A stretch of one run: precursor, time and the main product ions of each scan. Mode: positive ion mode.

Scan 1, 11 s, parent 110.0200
> 50 %: m/z 87.004
20–50 %: m/z 72.937
5–20 %: m/z 90.947; 96.009; 105.004

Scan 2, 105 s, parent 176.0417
> 50 %: m/z 141.518
20–50 %: m/z 132.513
5–20 %: m/z 142.019; 150.523
≤ 5 %: m/z 56.965; 57.780; 68.147; 68.319; 71.045; 71.674; 75.473; 98.644; 123.508; 136.526

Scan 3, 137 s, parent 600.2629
> 50 %: m/z 257.087
20–50 %: m/z 356.157
5–20 %: m/z 511.704; 512.208

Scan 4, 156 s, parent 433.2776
> 50 %: m/z 433.277
20–50 %: m/z 89.060
5–20 %: m/z 133.086; 397.177; 427.210

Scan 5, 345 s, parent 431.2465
> 50 %: m/z 413.238; 431.246
5–20 %: m/z 178.818; 246.154

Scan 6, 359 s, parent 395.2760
> 50 %: m/z 395.279
5–20 %: m/z 95.086; 109.102; 119.086; 121.101; 147.117; 173.132; 187.148; 189.164; 201.164; 256.932; 296.120
≤ 5 %: m/z 95.009; 119.059

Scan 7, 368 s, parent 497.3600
> 50 %: m/z 497.361
5–20 %: m/z 184.074
≤ 5 %: m/z 185.077; 238.795

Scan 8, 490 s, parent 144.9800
> 50 %: m/z 121.966
20–50 %: m/z 62.929
5–20 %: m/z 103.956
≤ 5 %: m/z 120.965; 144.982

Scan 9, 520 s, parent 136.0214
> 50 %: m/z 136.022
≤ 5 %: m/z 70.942; 94.899; 109.076

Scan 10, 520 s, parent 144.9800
> 50 %: m/z 121.966
5–20 %: m/z 62.929; 103.956
≤ 5 %: m/z 120.965; 144.982

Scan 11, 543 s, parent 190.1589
> 50 %: m/z 149.023; 190.159
5–20 %: m/z 60.259; 182.739

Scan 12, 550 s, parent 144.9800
> 50 %: m/z 121.966
5–20 %: m/z 62.929; 103.956
≤ 5 %: m/z 144.982

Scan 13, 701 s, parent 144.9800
> 50 %: m/z 121.966
5–20 %: m/z 62.929; 103.955
≤ 5 %: m/z 97.854; 144.982

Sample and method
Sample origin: Mus musculus
Acquired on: Q Exactive
Study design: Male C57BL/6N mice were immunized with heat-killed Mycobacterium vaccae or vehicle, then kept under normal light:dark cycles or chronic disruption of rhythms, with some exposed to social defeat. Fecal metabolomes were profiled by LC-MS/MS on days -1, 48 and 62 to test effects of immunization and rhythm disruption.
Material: feces
Setting: chronic disruption of rhythms
Method: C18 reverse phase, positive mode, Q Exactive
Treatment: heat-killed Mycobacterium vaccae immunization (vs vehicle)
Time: day -1
Latitude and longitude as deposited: 40.10 N, 107.25 W
Strain: C57BL/6N
Social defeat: SD
Data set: ONR Primary - Stool
Accession: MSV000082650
